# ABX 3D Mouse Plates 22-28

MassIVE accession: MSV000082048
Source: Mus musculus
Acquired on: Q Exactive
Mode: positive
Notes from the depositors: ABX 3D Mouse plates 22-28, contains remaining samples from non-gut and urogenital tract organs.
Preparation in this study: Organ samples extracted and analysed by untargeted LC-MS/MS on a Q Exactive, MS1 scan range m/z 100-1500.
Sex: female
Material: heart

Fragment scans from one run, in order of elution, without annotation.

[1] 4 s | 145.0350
mz:
122.019,121.966,84.960,97.007
Relative:
100.0,14.1,13.8,5.0

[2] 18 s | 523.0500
mz:
148.004,273.020,148.060,291.017,398.023,147.076,147.112,130.050
Relative:
100.0,13.8,11.7,11.2,5.6,4.6,4.0,3.0

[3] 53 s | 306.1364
mz:
138.022,306.136,84.045,120.928,127.034
Relative:
100.0,77.8,7.4,5.7,5.6

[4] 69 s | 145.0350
mz:
122.019,84.960,121.966,97.007
Relative:
100.0,13.6,7.1,6.3

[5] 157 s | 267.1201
mz:
267.120,192.138,249.110,218.228
Relative:
100.0,23.7,9.9,6.0

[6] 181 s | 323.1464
mz:
323.146,305.135,104.107,86.096,312.028,123.080,78.870,62.068
Relative:
100.0,13.0,10.8,9.9,6.5,6.4,6.0,5.4

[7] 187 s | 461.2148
mz:
461.213,86.096,104.107,70.065,84.081,406.683,100.113,51.054
Relative:
100.0,11.1,10.3,8.1,7.0,6.6,5.5,5.4

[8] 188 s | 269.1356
mz:
269.135,238.155,182.092,76.046,76.007,93.860,64.031
Relative:
100.0,60.3,24.4,4.0,3.4,3.3,2.8

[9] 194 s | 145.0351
mz:
122.019,117.070,84.960,97.008,104.008,121.966
Relative:
100.0,10.4,9.9,7.2,4.6,3.3

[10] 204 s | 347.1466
mz:
347.145,136.061,67.054
Relative:
100.0,16.2,3.0

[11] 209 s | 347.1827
mz:
347.183,136.062,296.312,300.941,72.004
Relative:
100.0,21.7,4.9,4.1,3.8

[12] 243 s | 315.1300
mz:
241.097,283.107,255.113,226.073,229.097,269.127,213.101,284.111,256.115,240.090,55.018,236.943,282.098,201.089,227.119,86.096,197.152,97.065
Relative:
100.0,70.5,61.6,24.1,19.8,8.4,7.0,6.0,5.6,5.1,4.7,4.3,3.9,3.9,3.8,3.7,3.6,3.1

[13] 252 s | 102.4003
mz:
97.007,56.965,84.960,78.997,79.018,60.958,60.987,71.952,88.023,70.013
Relative:
100.0,61.3,54.8,30.1,28.5,13.3,11.9,10.4,10.2,8.1

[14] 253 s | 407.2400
mz:
407.243,184.073,121.065,218.977,131.086,81.070,79.054,119.086,129.070,93.131,133.102,93.070,157.100,95.085,194.772
Relative:
100.0,23.5,21.6,21.5,19.1,18.3,18.2,18.0,17.0,16.5,16.2,16.0,16.0,15.7,14.8

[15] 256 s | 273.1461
mz:
273.146,232.928,145.101,250.861,162.147,157.101,96.046,245.027,193.119
Relative:
100.0,10.5,7.2,7.2,6.5,6.4,6.1,5.8,5.7

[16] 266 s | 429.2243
mz:
429.230,368.277,276.230,410.285,230.261,342.817,233.291,271.210,250.149,71.085,55.015,66.977
Relative:
100.0,8.4,5.0,4.7,3.8,3.8,3.6,3.4,3.4,3.0,3.0,2.7

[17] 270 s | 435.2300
mz:
184.073,287.952,131.085,241.241,260.793,258.792,135.053,53.977
Relative:
100.0,78.1,76.1,73.0,71.2,67.9,58.0,43.3

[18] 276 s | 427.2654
mz:
427.265,136.061,410.293,201.210,65.888
Relative:
100.0,1.4,1.0,0.7,0.6

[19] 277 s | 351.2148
mz:
351.214,93.070,67.054,129.054,95.086,81.070,71.086,119.086,161.096,259.169,109.101,163.075,155.106,181.085,79.054,99.080,259.205,107.085,135.117,137.096,147.117,121.065,277.216,105.069,133.101,91.054,69.070,151.112,107.049,143.085,57.034,90.977,55.018,175.111,55.055,83.086
Relative:
100.0,51.1,50.8,50.3,47.6,42.5,40.9,38.0,31.6,29.5,29.2,28.6,28.3,27.2,26.9,26.6,24.7,24.6,24.3,23.4,23.2,22.1,21.6,13.8,13.1,13.1,12.6,12.2,11.3,11.2,10.3,10.3,10.2,9.2,9.2,8.9

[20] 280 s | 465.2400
mz:
465.245,403.245,309.130,339.142,82.978
Relative:
100.0,10.4,8.4,4.0,1.9

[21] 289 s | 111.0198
mz:
88.004,87.004,97.009,70.942,89.002,88.952,55.055,70.958,98.007,77.999,69.070,67.054,83.049
Relative:
100.0,52.7,40.9,32.7,26.9,14.7,8.6,7.1,6.8,3.6,3.4,3.3,3.0

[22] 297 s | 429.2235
mz:
429.224,410.291,368.280,385.196,93.070,291.118,373.329,411.289,184.072,248.992,242.115,244.064,329.133,276.126,170.106,79.044
Relative:
100.0,2.0,1.9,1.5,1.3,1.2,1.2,1.2,1.2,1.1,1.1,1.1,1.1,1.0,1.0,0.9

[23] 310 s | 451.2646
mz:
451.266,184.074,311.144,162.904,411.415,84.062,85.878,64.039
Relative:
100.0,7.8,4.9,4.0,3.7,3.1,3.1,3.0

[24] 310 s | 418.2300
mz:
418.226,229.070,184.073,409.176,117.070
Relative:
100.0,8.8,7.1,7.1,5.3

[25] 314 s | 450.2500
mz:
450.254,269.099,321.167,270.102,322.171,239.089,184.075,295.294,244.233,243.144,287.066
Relative:
100.0,9.5,6.4,2.2,1.8,1.7,1.6,1.5,1.4,1.3,1.3

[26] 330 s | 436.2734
mz:
436.273,184.073,134.859,316.855,169.042,339.957,100.892,57.940
Relative:
100.0,30.1,6.9,6.4,6.1,6.1,6.0,5.5

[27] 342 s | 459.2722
mz:
459.271,184.073,350.131,351.095,86.096,415.218,139.902,64.938
Relative:
100.0,10.4,1.6,1.6,1.6,1.5,1.3,1.1

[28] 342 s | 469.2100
mz:
349.168,367.179,184.072,331.158,267.090,104.107,217.910,323.115,350.171
Relative:
100.0,78.5,38.8,28.7,19.8,8.7,5.2,4.9,4.8

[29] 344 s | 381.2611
mz:
381.261,165.127,289.214,184.072,365.894
Relative:
100.0,12.2,5.2,3.5,2.3

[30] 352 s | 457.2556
mz:
457.256,199.057,184.073,86.096,427.982,231.756,276.924
Relative:
100.0,10.6,8.6,1.8,1.4,1.3,1.2

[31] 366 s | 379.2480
mz:
379.245,81.070,121.101,184.073,131.085,71.086,95.085,105.070,93.070,67.054,356.029,91.909,117.069,190.189,161.096,78.047,79.054,63.919,57.070
Relative:
100.0,12.3,10.2,9.2,8.6,8.5,7.6,7.6,7.0,6.7,6.5,6.3,6.1,5.5,5.4,5.1,4.9,4.6,4.4

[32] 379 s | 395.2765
mz:
395.274,81.070,317.181,184.074,335.188,86.097,53.985
Relative:
100.0,5.0,4.2,3.7,3.6,3.1,2.0

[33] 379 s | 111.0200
mz:
88.004,87.004,97.009,89.002,70.942,77.999,98.007,88.952,69.070,55.055,70.958,78.999
Relative:
100.0,54.1,46.2,24.0,23.3,11.2,11.2,7.9,5.0,4.4,3.9,3.3

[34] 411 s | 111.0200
mz:
88.004,87.004,97.009,89.002,98.007,70.942,77.999
Relative:
100.0,40.9,40.5,20.1,10.6,8.5,8.3

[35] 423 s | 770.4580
mz:
184.073,86.096,587.391,146.982,185.077
Relative:
100.0,51.2,13.2,3.6,3.0

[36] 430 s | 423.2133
mz:
423.214,184.073,86.096,245.230,105.021,78.907
Relative:
100.0,34.0,10.0,4.7,3.9,3.6

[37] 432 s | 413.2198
mz:
311.188,293.178,367.214,312.192,329.199,184.073
Relative:
100.0,47.9,14.4,11.7,10.5,9.3

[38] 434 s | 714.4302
mz:
184.073,86.096,531.367,655.361,658.568,664.930,95.085,340.367,82.920,92.083,255.751
Relative:
100.0,47.8,25.5,7.5,5.2,5.1,4.9,4.8,4.8,4.4,4.4

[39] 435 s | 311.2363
mz:
311.234,293.226,141.127,181.101,209.132,223.148,71.086,95.085,69.070,213.164,83.085,199.148,99.080,251.177,67.054,97.101,183.117,199.112,81.070,195.118,143.085,171.117,71.049,121.100,135.118,234.206,187.150,169.101,237.165,73.028,55.055,69.892
Relative:
100.0,65.0,27.5,26.7,25.6,20.3,12.2,11.9,11.2,11.0,9.0,8.4,8.2,7.7,7.6,7.0,6.9,6.4,6.2,6.0,6.0,5.7,5.6,5.5,5.3,5.3,5.2,5.2,5.2,4.8,4.7,4.7

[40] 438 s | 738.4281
mz:
184.073,86.096,185.077,555.363,679.360
Relative:
100.0,38.0,17.7,13.1,4.2
